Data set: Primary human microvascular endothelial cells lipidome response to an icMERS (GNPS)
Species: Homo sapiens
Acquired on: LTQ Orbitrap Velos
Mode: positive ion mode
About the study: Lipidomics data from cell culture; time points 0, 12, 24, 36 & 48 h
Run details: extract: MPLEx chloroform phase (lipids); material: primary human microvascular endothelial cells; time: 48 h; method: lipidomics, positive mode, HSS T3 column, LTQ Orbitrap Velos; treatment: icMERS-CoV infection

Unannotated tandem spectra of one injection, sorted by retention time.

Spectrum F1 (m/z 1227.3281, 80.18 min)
{1209.7588, 12}
{1210.4307, 100}

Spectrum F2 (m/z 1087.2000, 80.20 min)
{307.3391, 11}
{596.2883, 20}
{609.5045, 8}
{627.6915, 10}
{638.7585, 9}
{751.5529, 9}
{787.3036, 9}
{810.7163, 7}
{834.0464, 21}
{895.0211, 13}
{906.4517, 10}
{944.6440, 13}
{1003.1008, 13}
{1013.1453, 8}
{1028.0698, 8}
{1037.3813, 18}
{1042.7311, 11}
{1051.3337, 8}
{1056.2178, 14}
{1066.1212, 14}
{1069.2511, 85}
{1070.3761, 100}

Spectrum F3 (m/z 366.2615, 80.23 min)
{151.1000, 4}
{166.0918, 8}
{185.1379, 7}
{203.0943, 4}
{210.8286, 4}
{223.2479, 14}
{254.1602, 10}
{255.2422, 5}
{285.1953, 8}
{304.7671, 6}
{306.1628, 10}
{306.9598, 5}
{308.1123, 11}
{309.1621, 100}
{310.3569, 5}
{311.1808, 10}
{321.3851, 5}
{324.3521, 6}
{330.3254, 5}
{340.1809, 35}
{349.3726, 35}
{350.0793, 13}

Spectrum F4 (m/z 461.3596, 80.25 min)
{85.0986, 43}
{99.1052, 44}
{141.1278, 91}
{148.9680, 12}
{155.1436, 81}
{167.1783, 4}
{288.3552, 8}
{289.1479, 100}
{302.2887, 10}
{303.1782, 85}
{307.2098, 44}
{321.1797, 36}
{443.2002, 5}
{444.2827, 4}

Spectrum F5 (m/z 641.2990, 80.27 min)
{249.2887, 7}
{267.2524, 52}
{340.0943, 22}
{524.6224, 11}
{622.0902, 3}
{623.6504, 31}
{624.2786, 100}

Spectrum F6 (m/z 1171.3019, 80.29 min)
{353.3782, 17}
{464.6625, 14}
{538.4086, 28}
{551.6581, 24}
{595.9247, 15}
{606.7740, 50}
{694.4948, 13}
{789.4658, 35}
{803.0386, 15}
{808.5877, 40}
{861.9572, 16}
{891.0486, 18}
{919.6450, 43}
{988.1701, 16}
{1039.7504, 19}
{1114.6481, 17}
{1130.3363, 12}
{1132.2948, 16}
{1133.6127, 12}
{1153.3563, 100}
{1154.4221, 33}
{1155.4606, 23}

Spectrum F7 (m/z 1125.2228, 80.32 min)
{265.2571, 5}
{590.6378, 7}
{647.0754, 4}
{771.8063, 6}
{856.8823, 12}
{900.1224, 4}
{913.0192, 8}
{917.1384, 8}
{941.4230, 4}
{1051.3987, 8}
{1054.1520, 4}
{1067.3529, 13}
{1070.7025, 5}
{1081.5020, 12}
{1083.2533, 7}
{1084.2606, 7}
{1089.3444, 7}
{1090.3873, 36}
{1096.4729, 5}
{1107.2800, 55}
{1108.2703, 100}
{1116.9830, 19}

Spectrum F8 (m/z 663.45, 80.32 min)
{439.2016, 4}
{495.2628, 63}
{551.3256, 100}
{607.3875, 55}
{663.4502, 13}

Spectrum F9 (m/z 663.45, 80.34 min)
{551.3123, 14}
{607.4207, 100}
{646.7822, 9}

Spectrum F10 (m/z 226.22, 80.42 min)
{100.1302, 31}
{123.0068, 8}
{138.1037, 7}
{142.0696, 5}
{150.1835, 7}
{164.1946, 13}
{166.1791, 35}
{167.1539, 5}
{169.2150, 31}
{180.2206, 66}
{181.2204, 9}
{184.0210, 9}
{185.1404, 17}
{186.0550, 10}
{192.2406, 7}
{193.1832, 13}
{208.2377, 100}
{210.2026, 5}

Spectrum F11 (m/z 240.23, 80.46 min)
{82.9579, 18}
{100.1252, 100}
{123.8370, 4}
{127.0034, 9}
{133.0474, 10}
{138.0969, 8}
{152.0511, 22}
{155.1195, 22}
{166.1733, 28}
{168.2112, 16}
{170.0310, 4}
{179.0995, 5}
{182.1324, 79}
{183.1488, 11}
{192.1546, 23}
{194.2454, 73}
{195.1940, 7}
{199.0119, 4}
{199.7972, 6}
{206.2169, 14}
{222.2480, 83}
{223.2448, 67}

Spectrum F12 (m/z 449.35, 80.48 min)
{99.1180, 31}
{137.1181, 6}
{141.1210, 96}
{142.1580, 79}
{149.1723, 7}
{289.1800, 39}
{290.1573, 100}
{291.1651, 91}
{307.2129, 11}
{308.2148, 38}
{309.2083, 34}
{323.3485, 3}
{370.2680, 3}
{392.4581, 5}
{393.2361, 4}
{431.5134, 21}
{432.4300, 8}

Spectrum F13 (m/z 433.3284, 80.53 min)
{85.1034, 49}
{99.0928, 18}
{127.0975, 69}
{141.1104, 100}
{149.0608, 23}
{275.1593, 96}
{287.8198, 4}
{289.1361, 100}
{293.1525, 37}
{307.3005, 31}
{320.9940, 6}
{323.0069, 4}
{375.3990, 3}
{415.4806, 10}
{416.4527, 5}

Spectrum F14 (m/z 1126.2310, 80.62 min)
{375.2509, 4}
{480.8444, 5}
{487.3362, 6}
{583.8315, 12}
{640.7343, 4}
{649.6816, 4}
{773.2170, 5}
{798.0525, 6}
{816.0764, 7}
{830.1847, 6}
{928.0988, 8}
{982.6818, 4}
{1007.1958, 7}
{1037.2720, 4}
{1038.5962, 5}
{1040.3755, 5}
{1092.5016, 14}
{1096.0723, 12}
{1097.3567, 4}
{1104.3759, 6}
{1109.5024, 59}
{1110.3503, 100}

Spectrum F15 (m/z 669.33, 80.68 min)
{277.3253, 13}
{283.2701, 4}
{312.3449, 3}
{339.9803, 33}
{538.8448, 6}
{552.6129, 34}
{610.9539, 5}
{650.7668, 11}
{651.6960, 24}
{652.3446, 100}

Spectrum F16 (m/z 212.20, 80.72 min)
{58.0564, 39}
{123.9510, 16}
{126.1318, 18}
{136.1266, 5}
{138.1571, 11}
{140.1252, 9}
{141.1639, 100}
{142.0701, 14}
{149.1075, 6}
{150.0726, 8}
{151.0804, 11}
{152.1874, 66}
{155.2015, 36}
{180.0221, 4}
{183.2293, 7}
{194.1664, 55}
{195.2140, 34}
{212.1982, 90}

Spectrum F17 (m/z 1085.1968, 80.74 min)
{283.1773, 3}
{539.9978, 7}
{564.4535, 3}
{624.4860, 4}
{678.5335, 5}
{775.9818, 3}
{790.7940, 5}
{832.6769, 5}
{872.8452, 5}
{966.9282, 3}
{992.8488, 4}
{1026.2545, 4}
{1029.7631, 12}
{1039.2058, 8}
{1048.9767, 14}
{1050.1996, 4}
{1051.5288, 4}
{1066.3025, 5}
{1067.2871, 46}
{1068.3274, 100}
{1073.3809, 3}

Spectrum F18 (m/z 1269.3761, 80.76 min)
{1234.4961, 4}
{1252.3031, 100}

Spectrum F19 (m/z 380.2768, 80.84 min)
{123.1211, 41}
{137.1761, 21}
{156.2009, 18}
{167.0446, 20}
{189.1822, 16}
{221.1822, 31}
{222.1210, 22}
{240.2107, 16}
{268.1507, 24}
{277.3295, 46}
{280.3510, 22}
{282.3251, 17}
{292.3352, 15}
{305.2514, 23}
{317.2433, 23}
{320.1431, 70}
{321.2575, 47}
{336.1929, 17}
{339.3435, 32}
{344.3514, 16}
{345.3329, 14}
{363.3459, 100}

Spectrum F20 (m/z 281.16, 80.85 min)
{94.8747, 11}
{149.0220, 56}
{150.0260, 100}
{151.0278, 73}
{163.1738, 15}
{175.8871, 14}
{245.2220, 12}

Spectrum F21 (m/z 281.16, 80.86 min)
{149.0040, 8}
{150.0748, 12}
{151.0385, 18}
{205.1035, 20}
{206.1205, 43}
{207.0961, 100}
{245.2177, 4}
{263.2502, 17}
{264.2241, 5}

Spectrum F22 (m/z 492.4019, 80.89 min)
{163.1280, 10}
{179.0031, 20}
{180.0027, 18}
{307.1018, 11}
{320.9955, 15}
{335.2631, 18}
{352.3614, 10}
{380.2308, 12}
{394.2587, 14}
{419.3272, 17}
{432.3456, 12}
{432.9682, 18}
{434.3415, 42}
{436.5125, 24}
{447.2867, 100}
{448.1968, 19}
{457.1636, 21}
{463.0673, 11}
{474.2090, 51}
{475.3748, 76}
{477.0032, 11}
{483.8964, 34}

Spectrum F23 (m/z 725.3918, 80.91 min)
{179.1666, 3}
{340.0398, 13}
{351.3992, 69}
{364.3727, 3}
{365.3480, 4}
{580.7273, 4}
{594.7478, 5}
{608.7532, 100}
{609.5587, 4}
{627.7133, 12}
{665.9863, 6}
{666.6573, 11}
{667.6739, 8}
{706.9583, 9}
{707.7723, 10}
{708.5213, 35}

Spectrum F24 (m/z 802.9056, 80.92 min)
{802.5461, 1}
{802.9069, 100}
{803.1375, 1}
{803.2027, 1}
{803.2686, 1}
{803.3388, 1}

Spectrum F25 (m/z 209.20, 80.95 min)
{139.1684, 10}
{149.0235, 100}
{167.0289, 49}
{182.2302, 10}
{191.0004, 88}

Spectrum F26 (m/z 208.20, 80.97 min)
{100.1111, 100}
{182.1893, 56}

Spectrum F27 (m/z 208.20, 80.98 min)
{139.1437, 50}
{149.0806, 71}
{164.1687, 11}
{166.8920, 28}
{180.1936, 29}
{191.1721, 100}

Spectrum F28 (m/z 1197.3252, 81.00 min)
{309.1703, 35}
{520.6919, 24}
{688.7194, 24}
{726.0628, 31}
{744.9265, 26}
{798.1494, 38}
{845.5288, 18}
{941.9279, 26}
{990.8555, 51}
{997.7641, 18}
{1053.5177, 16}
{1073.3629, 28}
{1107.2625, 29}
{1138.3083, 25}
{1145.4211, 30}
{1146.5449, 17}
{1147.1888, 28}
{1159.7227, 16}
{1162.4309, 64}
{1167.5092, 25}
{1179.3688, 78}
{1180.4564, 100}

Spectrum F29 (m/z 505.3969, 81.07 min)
{227.1732, 14}
{250.0929, 9}
{250.7473, 12}
{253.1137, 14}
{263.2373, 10}
{283.2960, 21}
{329.2034, 14}
{379.3355, 10}
{393.3711, 36}
{406.9200, 13}
{421.1865, 24}
{421.8449, 20}
{443.5082, 19}
{444.3073, 14}
{445.4519, 17}
{446.3230, 15}
{447.1593, 22}
{459.4680, 13}
{487.5068, 100}
{488.3201, 37}
{489.9427, 10}
{497.5276, 15}

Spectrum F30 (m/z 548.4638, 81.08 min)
{120.0088, 21}
{232.8333, 19}
{328.3757, 18}
{394.4670, 19}
{490.3316, 100}

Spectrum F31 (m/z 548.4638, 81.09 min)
{173.0480, 11}
{178.8793, 11}
{264.0741, 19}
{305.2796, 7}
{311.3701, 6}
{312.3427, 6}
{341.1811, 7}
{348.3425, 10}
{380.4058, 11}
{402.3807, 10}
{405.4728, 7}
{418.0737, 10}
{461.1809, 5}
{475.7544, 8}
{488.3869, 8}
{490.3961, 100}
{491.4052, 18}
{498.0620, 15}
{530.6701, 55}
{531.5309, 82}
{532.7133, 9}
{540.7349, 24}

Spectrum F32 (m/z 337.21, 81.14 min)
{153.1368, 7}
{154.0077, 7}
{179.1096, 8}
{221.2335, 5}
{223.1749, 5}
{225.0166, 4}
{238.2730, 3}
{251.2375, 12}
{267.2184, 10}
{277.2306, 11}
{279.2518, 3}
{281.1810, 6}
{319.2462, 100}
{320.3401, 42}
{322.2250, 6}

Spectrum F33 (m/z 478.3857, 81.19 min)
{168.0425, 8}
{232.1641, 5}
{289.2296, 6}
{293.3257, 7}
{295.2363, 6}
{365.2743, 4}
{366.3405, 4}
{376.7570, 6}
{378.2594, 9}
{380.4033, 5}
{391.3397, 5}
{393.0541, 8}
{404.3966, 9}
{418.6945, 9}
{420.4120, 11}
{421.2278, 7}
{442.4430, 5}
{446.1762, 6}
{447.3515, 6}
{460.3761, 100}
{461.3242, 48}
{462.1940, 17}

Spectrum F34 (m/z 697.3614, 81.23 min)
{207.1083, 3}
{311.3223, 6}
{323.3491, 100}
{324.2587, 3}
{340.1537, 20}
{422.7385, 4}
{552.8035, 10}
{566.8307, 5}
{580.8034, 39}
{611.8465, 3}
{678.8144, 18}
{679.7803, 32}
{680.4321, 85}

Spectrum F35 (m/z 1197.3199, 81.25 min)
{253.1896, 8}
{340.1801, 9}
{486.4694, 12}
{517.5469, 25}
{543.6510, 6}
{606.8991, 12}
{719.1488, 6}
{825.7927, 7}
{932.9167, 19}
{1002.2274, 30}
{1003.1677, 6}
{1076.3834, 7}
{1078.2009, 5}
{1157.1053, 17}
{1163.4333, 19}
{1182.3503, 100}
{1183.4178, 7}

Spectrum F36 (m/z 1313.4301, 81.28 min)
{352.3488, 9}
{568.7944, 5}
{724.8541, 3}
{764.7865, 5}
{815.8973, 3}
{943.1730, 5}
{990.1044, 5}
{1046.2213, 5}
{1144.6359, 7}
{1184.5686, 5}
{1258.5360, 3}
{1264.8983, 4}
{1278.1019, 9}
{1278.8716, 9}
{1295.5724, 100}
{1296.6854, 40}
{1298.4161, 9}
{1311.7358, 11}

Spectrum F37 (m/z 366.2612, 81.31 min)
{120.1557, 6}
{154.1518, 8}
{173.0177, 8}
{184.1142, 6}
{234.2049, 5}
{246.9301, 6}
{267.2176, 9}
{281.0799, 6}
{292.3322, 5}
{296.3092, 9}
{307.0751, 13}
{308.2554, 21}
{309.0835, 69}
{311.1211, 5}
{320.2295, 17}
{321.3069, 5}
{324.3272, 9}
{331.3280, 9}
{340.1721, 25}
{348.1847, 53}
{349.4002, 100}
{358.4269, 15}

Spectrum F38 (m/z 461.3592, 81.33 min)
{83.0638, 8}
{99.1084, 45}
{141.1230, 82}
{149.0658, 9}
{155.1118, 60}
{289.1222, 100}
{303.1676, 91}
{307.1593, 40}
{321.3120, 25}
{403.3193, 4}
{443.2948, 5}
{444.4514, 3}

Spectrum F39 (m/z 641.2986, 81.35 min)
{267.2254, 44}
{339.9883, 18}
{524.6666, 4}
{622.5040, 5}
{624.1094, 100}

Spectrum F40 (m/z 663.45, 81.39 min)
{551.3284, 14}
{607.4232, 100}
{646.8074, 18}

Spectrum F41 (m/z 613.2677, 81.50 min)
{239.1757, 25}
{340.0793, 14}
{356.1914, 7}
{357.1684, 3}
{555.3079, 4}
{594.5994, 5}
{596.1378, 100}

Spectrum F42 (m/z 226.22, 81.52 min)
{102.0634, 5}
{123.1312, 12}
{133.1364, 3}
{140.1656, 16}
{150.1589, 6}
{151.1525, 20}
{166.1801, 52}
{180.2127, 92}
{181.1559, 6}
{185.0622, 23}
{185.9998, 7}
{192.2448, 10}
{193.1634, 24}
{194.1506, 20}
{208.1599, 100}
{209.2267, 48}

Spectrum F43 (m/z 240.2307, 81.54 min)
{140.1800, 18}
{141.0987, 17}
{155.1253, 5}
{166.0621, 15}
{168.1666, 12}
{170.2147, 5}
{180.1497, 69}
{181.1810, 59}
{182.0911, 100}
{183.1281, 6}
{199.8963, 4}
{207.2344, 12}
{208.2032, 6}
{209.1108, 6}
{222.2498, 39}
{223.1823, 33}

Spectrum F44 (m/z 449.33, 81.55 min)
{140.1315, 5}
{141.1607, 87}
{149.1376, 6}
{279.3400, 3}
{290.1998, 94}
{291.1689, 100}
{307.3702, 9}
{308.2878, 27}
{309.2686, 37}
{376.3849, 3}
{379.3878, 4}
{389.4767, 7}
{391.3253, 4}
{431.4751, 23}
{432.7503, 4}

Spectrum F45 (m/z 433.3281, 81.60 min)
{85.1181, 46}
{127.0999, 66}
{141.1252, 78}
{149.0347, 24}
{275.0811, 92}
{289.0923, 100}
{293.1803, 20}
{307.1202, 30}
{321.1171, 7}
{323.0965, 5}
{416.3848, 3}

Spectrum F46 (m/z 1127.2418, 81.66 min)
{356.3450, 4}
{504.2370, 9}
{522.6797, 8}
{535.5764, 5}
{649.6729, 4}
{664.7291, 4}
{669.7953, 6}
{672.8198, 5}
{771.2772, 5}
{790.0091, 6}
{798.8217, 4}
{845.1651, 4}
{858.0898, 6}
{935.9197, 12}
{957.2610, 4}
{1046.0891, 4}
{1067.4589, 5}
{1091.3346, 8}
{1092.3528, 4}
{1095.6229, 7}
{1109.1614, 29}
{1110.2462, 100}

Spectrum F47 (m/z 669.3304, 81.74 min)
{295.2445, 73}
{295.8524, 3}
{311.3560, 5}
{339.9857, 31}
{552.5968, 32}
{650.7260, 11}
{651.6995, 24}
{652.4488, 100}

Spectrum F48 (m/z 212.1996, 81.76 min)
{58.0419, 56}
{127.1144, 14}
{138.1387, 54}
{141.0331, 99}
{152.1690, 100}
{166.2132, 53}
{167.0260, 4}
{171.1035, 13}
{176.2252, 14}
{177.1683, 6}
{184.1304, 12}

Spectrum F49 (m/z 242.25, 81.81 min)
{86.1208, 9}
{101.1387, 36}
{136.0595, 3}
{143.1573, 60}
{156.0578, 8}
{160.1921, 5}
{168.0976, 5}
{171.0143, 5}
{182.0994, 100}
{183.0535, 36}
{184.1988, 92}
{196.2099, 31}
{199.2123, 5}
{200.1698, 7}
{207.2186, 6}
{214.1588, 7}

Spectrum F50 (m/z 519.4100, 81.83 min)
{137.1020, 7}
{179.1609, 10}
{183.0459, 10}
{253.1676, 7}
{280.8017, 6}
{290.1761, 8}
{323.1324, 7}
{337.4102, 7}
{361.1910, 8}
{371.8502, 5}
{404.8062, 8}
{432.2506, 5}
{443.2466, 11}
{447.2533, 7}
{459.2704, 17}
{460.4978, 6}
{461.2756, 17}
{483.4744, 5}
{492.5210, 6}
{501.4390, 100}
{502.3016, 29}
{503.2217, 15}

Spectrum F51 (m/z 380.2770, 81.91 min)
{127.9775, 14}
{193.1729, 10}
{227.1593, 11}
{249.2451, 7}
{268.2081, 33}
{278.1874, 14}
{280.3496, 9}
{282.8383, 27}
{296.8312, 11}
{303.2143, 6}
{310.6692, 11}
{321.2259, 65}
{323.3816, 6}
{324.3576, 36}
{326.3363, 7}
{333.9157, 13}
{336.0846, 10}
{339.3600, 8}
{344.3682, 37}
{349.3359, 6}
{362.3405, 100}
{363.3189, 72}

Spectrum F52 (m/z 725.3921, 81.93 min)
{179.2197, 4}
{333.3976, 34}
{340.0615, 24}
{341.8122, 4}
{351.3232, 100}
{364.3029, 4}
{365.3448, 9}
{454.3250, 4}
{580.7531, 4}
{594.7307, 3}
{608.7580, 85}
{627.6373, 7}
{666.5676, 15}
{667.7628, 4}
{672.3722, 3}
{696.1614, 4}
{706.8635, 21}
{707.6749, 25}
{708.4707, 56}

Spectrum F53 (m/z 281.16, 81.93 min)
{91.0565, 15}
{95.0846, 20}
{135.9444, 11}
{149.0225, 63}
{150.0257, 100}
{151.0271, 87}
{210.1299, 12}

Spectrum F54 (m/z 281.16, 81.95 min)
{149.1295, 13}
{150.1015, 15}
{151.0713, 17}
{205.2135, 18}
{206.1539, 44}
{207.0953, 100}
{239.1556, 3}
{263.2979, 23}

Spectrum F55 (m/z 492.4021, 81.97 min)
{193.2488, 10}
{247.0789, 20}
{255.2681, 12}
{270.2724, 9}
{275.2267, 29}
{287.0873, 7}
{380.1122, 7}
{411.4807, 8}
{417.1978, 7}
{430.1870, 12}
{432.4763, 21}
{434.3012, 45}
{435.3949, 17}
{436.1945, 11}
{447.2757, 94}
{457.0322, 7}
{462.2043, 12}
{465.6863, 13}
{473.5325, 8}
{474.4044, 100}
{475.3701, 62}
{483.3769, 13}

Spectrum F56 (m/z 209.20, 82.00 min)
{100.1342, 3}
{149.0003, 100}
{167.0547, 49}
{190.1512, 7}
{191.0588, 79}

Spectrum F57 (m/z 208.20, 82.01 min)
{100.1111, 100}

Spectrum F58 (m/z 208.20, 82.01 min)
{108.1208, 20}
{139.1200, 38}
{149.1265, 100}
{152.1103, 12}
{167.1022, 35}
{167.8780, 8}
{182.2292, 46}
{191.1116, 29}
{199.1395, 15}

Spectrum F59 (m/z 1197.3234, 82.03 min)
{280.8904, 7}
{311.0842, 23}
{338.3710, 10}
{364.7673, 26}
{370.3128, 8}
{452.4611, 12}
{498.5451, 12}
{557.2084, 8}
{636.6136, 7}
{758.7470, 13}
{834.8524, 8}
{904.0502, 18}
{997.5746, 8}
{1061.8375, 10}
{1139.3116, 10}
{1142.0997, 16}
{1146.4144, 8}
{1152.2081, 34}
{1160.7655, 14}
{1169.2351, 9}
{1179.2419, 99}
{1180.0016, 100}

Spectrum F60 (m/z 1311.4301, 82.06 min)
{1258.5349, 4}
{1293.4938, 6}
{1294.5551, 100}
